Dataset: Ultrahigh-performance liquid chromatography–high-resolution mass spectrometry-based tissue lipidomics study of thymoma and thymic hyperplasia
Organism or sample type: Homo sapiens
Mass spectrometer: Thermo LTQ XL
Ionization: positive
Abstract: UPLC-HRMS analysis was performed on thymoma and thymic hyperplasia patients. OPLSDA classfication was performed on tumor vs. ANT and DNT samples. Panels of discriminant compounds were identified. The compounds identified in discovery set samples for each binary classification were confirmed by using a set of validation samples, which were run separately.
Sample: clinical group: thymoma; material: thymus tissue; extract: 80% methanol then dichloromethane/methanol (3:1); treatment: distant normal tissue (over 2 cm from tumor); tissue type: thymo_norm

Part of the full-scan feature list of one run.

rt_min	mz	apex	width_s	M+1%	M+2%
8.91	769.553	2.8e4	13	-	-
8.91	761.494	2.4e4	12	-	-
8.91	965.990	9.3e3	5	-	-
8.91	1162.352	7.9e3	15	114	-
8.91	759.067	7.4e3	10	-	-
8.91	241.500	5.8e3	5	-	-
8.92	198.708	1.5e4	17	-	-
8.92	760.319	1.4e4	11	106	-
8.92	763.028	9.2e3	15	-	-
8.92	734.402	6.6e3	4	-	-
8.92	1142.257	5.6e3	8	-	-
8.94	782.564	6.0e4	20	-	-
8.94	734.526	3.1e4	6	-	-
8.94	734.617	2.9e4	5	-	-
8.94	731.636	2.7e4	14	41	-
8.94	731.576	1.8e4	18	-	-
8.94	798.537	1.1e4	14	-	-
8.94	731.647	1.1e4	17	-	-
8.94	761.190	1.0e4	12	-	-
8.94	1175.850	1.0e4	9	-	-
8.94	761.396	9.7e3	9	70	-
8.94	760.295	9.3e3	7	-	-
8.94	168.909	8.2e3	14	-	-
8.94	761.378	6.9e3	17	182	-
8.94	761.368	6.8e3	5	-	-
8.94	186.976	6.5e3	16	-	-
8.94	760.190	6.5e3	11	-	-
8.94	166.018	6.3e3	9	-	-
8.94	1148.850	5.9e3	13	138	-
8.94	754.531	5.8e3	16	-	-
8.96	768.549	5.0e4	17	-	-
8.96	761.652	3.8e4	15	30	-
8.96	190.148	3.5e4	20	15	-
8.96	876.550	2.8e4	19	-	-
8.96	283.741	2.3e4	20	-	-
8.96	761.674	2.0e4	18	-	-
8.96	760.867	1.7e4	11	-	-
8.96	760.343	1.7e4	15	95	-
8.96	730.539	1.5e4	11	-	-
8.96	760.350	1.3e4	12	90	-
8.96	794.829	1.2e4	5	-	-
8.96	760.311	1.2e4	14	-	-
8.96	760.906	1.1e4	17	93	-
8.96	776.541	1.1e4	10	-	-
8.96	761.202	1.1e4	9	-	-
8.96	1175.865	1.0e4	6	-	-
8.96	772.074	8.5e3	15	-	-
8.96	760.994	8.0e3	15	117	-
8.96	796.066	7.0e3	12	-	-
8.96	760.178	6.5e3	6	-	-
8.96	760.203	6.0e3	15	-	-
8.97	190.274	1.3e4	15	-	-
8.97	760.329	1.2e4	16	147	-
8.97	759.583	1.0e4	18	-	-
8.97	760.977	9.3e3	15	150	-
8.97	760.256	8.6e3	7	-	-
8.97	761.141	7.0e3	9	199	-
8.97	764.611	6.6e3	16	-	-
8.99	760.659	4.3e4	18	43	26
8.99	760.493	4.1e4	14	60	25
8.99	196.818	2.8e4	14	-	-
8.99	760.424	1.9e4	15	76	-
8.99	190.399	1.6e4	18	-	-
8.99	760.800	1.4e4	17	73	-
8.99	760.894	1.4e4	14	74	-
8.99	761.414	1.3e4	15	56	-
8.99	760.372	1.3e4	14	170	-
8.99	760.275	1.0e4	16	128	-
8.99	761.723	9.8e3	19	-	-
8.99	760.935	9.7e3	13	130	-
8.99	1161.856	8.6e3	8	-	-
8.99	760.235	8.2e3	11	-	-
8.99	760.215	7.4e3	11	-	-
8.99	761.021	6.9e3	12	123	-
8.99	761.250	6.7e3	9	143	-
8.99	1138.362	6.3e3	7	-	-
8.99	196.897	5.8e3	23	-	-
8.99	766.713	5.2e3	17	-	-
9.00	760.631	7.9e4	10	26	13
9.00	760.466	2.8e4	12	65	-
9.00	564.533	2.8e4	16	-	-
9.00	783.567	2.6e4	18	-	-
9.00	832.578	1.9e4	17	46	-
9.00	760.447	1.9e4	21	71	-
9.00	760.362	1.8e4	14	180	-
9.00	706.573	1.5e4	14	-	-
9.00	760.809	1.4e4	14	72	-
9.00	810.531	1.4e4	17	65	-
9.00	848.554	1.3e4	15	52	-
9.00	761.466	1.3e4	18	74	-
9.00	877.554	1.2e4	19	-	-
9.00	760.884	1.1e4	21	71	-
9.00	810.722	1.0e4	7	-	-
9.00	761.003	9.7e3	16	82	-
9.00	761.257	9.3e3	8	89	-
9.00	797.082	8.9e3	10	-	-
9.00	761.826	8.6e3	8	-	-
9.00	761.029	7.7e3	10	110	-
9.00	761.891	7.2e3	9	-	-
9.00	169.020	6.2e3	9	-	-
